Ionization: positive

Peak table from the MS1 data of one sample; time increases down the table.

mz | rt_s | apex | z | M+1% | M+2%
109.967 | 664 | 1.6e1 | - | - | -
109.511 | 664 | 9.1e0 | - | - | -
125.964 | 665 | 2.3e1 | - | - | -
189.926 | 665 | 1.1e1 | - | - | -
314.900 | 665 | 7.1e0 | - | - | -
133.933 | 665 | 6.1e0 | - | - | -
407.807 | 665 | 3.0e0 | - | - | -
291.875 | 666 | 2.1e1 | - | - | -
306.888 | 666 | 1.3e1 | - | - | -
101.322 | 666 | 7.1e0 | - | - | -
113.013 | 667 | 1.5e1 | - | - | -
211.429 | 667 | 1.2e1 | - | - | -
248.858 | 667 | 9.1e0 | - | - | -
110.014 | 667 | 8.1e0 | - | - | -
389.824 | 667 | 7.1e0 | - | - | -
354.809 | 667 | 5.1e0 | - | - | -
101.072 | 669 | 2.2e1 | - | - | -
116.967 | 669 | 1.4e1 | - | - | -
391.286 | 669 | 1.3e1 | - | - | -
297.864 | 669 | 6.1e0 | - | - | -
114.969 | 670 | 2.4e1 | - | - | -
112.515 | 670 | 2.0e1 | - | - | -
130.964 | 670 | 1.6e1 | - | - | -
100.263 | 670 | 1.0e1 | - | - | -
244.882 | 671 | 1.7e1 | - | - | -
153.962 | 671 | 1.2e1 | - | - | -
122.962 | 671 | 4.1e0 | - | - | -
188.976 | 672 | 7.1e0 | - | - | -
109.971 | 673 | 1.2e1 | - | - | -
101.231 | 673 | 8.6e0 | - | - | -
299.077 | 673 | 6.1e0 | - | - | -
100.100 | 673 | 6.1e0 | - | - | -
239.894 | 673 | 6.1e0 | - | - | -
185.927 | 674 | 2.4e1 | - | - | -
149.021 | 674 | 1.2e1 | - | - | -
298.857 | 674 | 9.3e0 | - | - | -
149.928 | 675 | 1.8e1 | - | - | -
266.892 | 675 | 6.8e0 | - | - | -
100.956 | 676 | 2.3e1 | - | - | -
125.965 | 676 | 2.1e1 | - | - | -
284.908 | 676 | 1.6e1 | - | - | -
110.980 | 676 | 7.1e0 | - | - | -
159.968 | 677 | 1.6e1 | - | - | -
179.069 | 677 | 1.0e1 | - | - | -
223.990 | 678 | 1.2e1 | - | - | -
246.875 | 678 | 9.1e0 | - | - | -
438.774 | 678 | 5.1e0 | - | - | -
102.010 | 679 | 1.2e1 | - | - | -
244.888 | 679 | 1.2e1 | - | - | -
260.888 | 679 | 1.2e1 | - | - | -
285.852 | 679 | 1.0e1 | - | - | -
263.887 | 679 | 1.0e1 | - | - | -
170.101 | 679 | 5.1e0 | - | - | -
102.507 | 681 | 1.9e1 | - | - | -
119.961 | 681 | 1.7e1 | - | - | -
108.960 | 681 | 1.5e1 | - | - | -
126.967 | 681 | 1.0e1 | - | - | -
106.907 | 681 | 1.0e1 | - | - | -
153.959 | 682 | 1.5e1 | - | - | -
171.149 | 682 | 8.1e0 | - | - | -
100.140 | 683 | 7.1e0 | - | - | -
189.930 | 684 | 1.1e1 | - | - | -
135.928 | 684 | 6.1e0 | - | - | -
130.965 | 685 | 1.2e1 | - | - | -
108.908 | 685 | 9.1e0 | - | - | -
410.796 | 685 | 8.1e0 | - | - | -
147.934 | 686 | 2.4e1 | - | - | -
297.080 | 686 | 1.5e1 | - | - | -
128.034 | 686 | 1.0e1 | - | - | -
211.425 | 686 | 7.7e0 | - | - | -
128.953 | 687 | 1.9e1 | - | - | -
360.802 | 687 | 6.1e0 | - | - | -
185.987 | 688 | 1.8e1 | - | - | -
286.899 | 688 | 6.1e0 | - | - | -
102.504 | 689 | 1.3e1 | - | - | -
161.971 | 689 | 8.1e0 | - | - | -
110.011 | 689 | 7.1e0 | - | - | -
111.971 | 690 | 1.0e1 | - | - | -
184.925 | 691 | 1.9e1 | - | - | -
149.025 | 691 | 1.3e1 | - | - | -
101.098 | 691 | 1.0e1 | - | - | -
149.933 | 692 | 2.3e1 | - | - | -
128.029 | 692 | 1.3e1 | - | - | -
106.516 | 692 | 8.1e0 | - | - | -
108.964 | 693 | 1.6e1 | - | - | -
252.857 | 693 | 1.2e1 | - | - | -
102.010 | 693 | 1.0e1 | - | - | -
284.914 | 694 | 2.0e1 | - | - | -
256.916 | 694 | 1.3e1 | - | - | -
335.273 | 694 | 7.0e0 | - | - | -
100.962 | 695 | 2.5e1 | - | - | -
119.960 | 695 | 2.4e1 | - | - | -
244.881 | 695 | 1.8e1 | - | - | -
116.971 | 695 | 1.0e1 | - | - | -
114.964 | 696 | 2.3e1 | - | - | -
142.990 | 696 | 2.3e1 | - | - | -
313.905 | 696 | 1.1e1 | - | - | -
204.138 | 696 | 1.0e1 | - | - | -
185.922 | 697 | 2.2e1 | - | - | -
250.865 | 697 | 1.6e1 | - | - | -
178.990 | 697 | 1.3e1 | - | - | -
159.965 | 697 | 1.1e1 | - | - | -
133.931 | 697 | 7.2e0 | - | - | -
112.958 | 698 | 2.4e1 | - | - | -
291.888 | 698 | 1.6e1 | - | - | -
202.423 | 698 | 5.1e0 | - | - | -
252.861 | 699 | 1.4e1 | - | - | -
108.960 | 699 | 1.1e1 | - | - | -
102.007 | 699 | 7.1e0 | - | - | -
365.790 | 699 | 6.1e0 | - | - | -
170.095 | 699 | 5.1e0 | - | - | -
101.246 | 700 | 7.0e0 | - | - | -
128.950 | 701 | 1.7e1 | - | - | -
242.879 | 701 | 1.2e1 | - | - | -
130.969 | 701 | 1.0e1 | - | - | -
223.991 | 701 | 9.1e0 | - | - | -
128.955 | 702 | 1.4e1 | - | - | -
281.051 | 702 | 1.4e1 | - | - | -
106.910 | 702 | 1.2e1 | - | - | -
109.972 | 702 | 1.0e1 | - | - | -
147.957 | 703 | 1.0e1 | - | - | -
187.987 | 703 | 7.1e0 | - | - | -
258.893 | 704 | 1.3e1 | - | - | -
103.960 | 704 | 1.0e1 | - | - | -
124.963 | 705 | 1.7e1 | - | - | -
391.281 | 705 | 1.5e1 | - | - | -
239.883 | 705 | 1.0e1 | - | - | -
298.088 | 705 | 7.1e0 | - | - | -
153.123 | 706 | 1.0e1 | - | - | -
101.069 | 707 | 2.5e1 | - | - | -
128.029 | 707 | 8.1e0 | - | - | -
181.930 | 708 | 1.2e1 | - | - | -
185.990 | 709 | 1.2e1 | - | - | -
391.809 | 709 | 8.1e0 | - | - | -
126.965 | 709 | 8.1e0 | - | - | -
274.881 | 709 | 6.1e0 | - | - | -
156.986 | 710 | 1.5e1 | - | - | -
748.545 | 712 | 1.6e1 | - | - | -
293.876 | 712 | 1.5e1 | - | - | -
223.986 | 712 | 1.4e1 | - | - | -
111.973 | 712 | 1.1e1 | - | - | -
155.966 | 713 | 6.1e0 | - | - | -
660.487 | 714 | 1.6e1 | - | - | -
189.929 | 714 | 1.3e1 | - | - | -
149.022 | 714 | 9.1e0 | - | - | -
102.093 | 714 | 8.9e0 | - | - | -
157.997 | 714 | 8.1e0 | - | - | -
308.892 | 715 | 5.1e0 | - | - | -
291.885 | 716 | 2.1e1 | - | - | -
284.905 | 716 | 2.0e1 | - | - | -
185.987 | 716 | 1.4e1 | - | - | -
181.926 | 716 | 1.2e1 | - | - | -
106.908 | 716 | 9.1e0 | - | - | -
101.071 | 717 | 2.2e1 | - | - | -
153.128 | 717 | 1.2e1 | - | - | -
616.460 | 718 | 2.3e1 | - | - | -
142.992 | 718 | 1.8e1 | - | - | -
112.515 | 718 | 1.7e1 | - | - | -
262.884 | 718 | 7.1e0 | - | - | -
100.160 | 718 | 7.1e0 | - | - | -
112.960 | 720 | 2.0e1 | - | - | -
542.413 | 720 | 1.3e1 | - | - | -
109.969 | 720 | 1.1e1 | - | - | -
116.968 | 721 | 1.5e1 | - | - | -
156.991 | 721 | 1.4e1 | - | - | -
586.454 | 721 | 1.1e1 | - | - | -
149.930 | 722 | 2.2e1 | - | - | -
185.926 | 722 | 1.9e1 | - | - | -
185.983 | 722 | 1.6e1 | - | - | -
124.959 | 722 | 1.3e1 | - | - | -
171.148 | 722 | 9.1e0 | - | - | -
135.932 | 722 | 7.1e0 | - | - | -
379.307 | 723 | 1.5e1 | - | - | -
183.925 | 723 | 9.1e0 | - | - | -
389.813 | 723 | 7.1e0 | - | - | -
100.961 | 724 | 2.5e1 | - | - | -
335.277 | 724 | 1.9e1 | - | - | -
158.003 | 724 | 1.0e1 | - | - | -
102.011 | 724 | 9.2e0 | - | - | -
396.325 | 725 | 2.5e1 | - | - | -
410.345 | 725 | 2.0e1 | - | - | -
133.929 | 725 | 7.4e0 | - | - | -
102.506 | 726 | 2.1e1 | - | - | -
423.329 | 726 | 1.3e1 | - | - | -
111.969 | 726 | 1.2e1 | - | - | -
100.100 | 726 | 1.0e1 | - | - | -
109.514 | 726 | 1.0e1 | - | - | -
242.882 | 726 | 1.0e1 | - | - | -
100.322 | 726 | 8.5e0 | - | - | -
247.883 | 726 | 7.1e0 | - | - | -
366.317 | 727 | 1.6e1 | - | - | -
313.904 | 727 | 1.6e1 | - | - | -
196.000 | 727 | 8.1e0 | - | - | -
297.082 | 729 | 1.9e1 | - | - | -
149.023 | 729 | 1.0e1 | - | - | -
213.887 | 729 | 7.1e0 | - | - | -
137.962 | 730 | 2.3e1 | - | - | -
135.970 | 730 | 2.1e1 | - | - | -
185.922 | 730 | 1.8e1 | - | - | -
156.985 | 732 | 1.8e1 | - | - | -
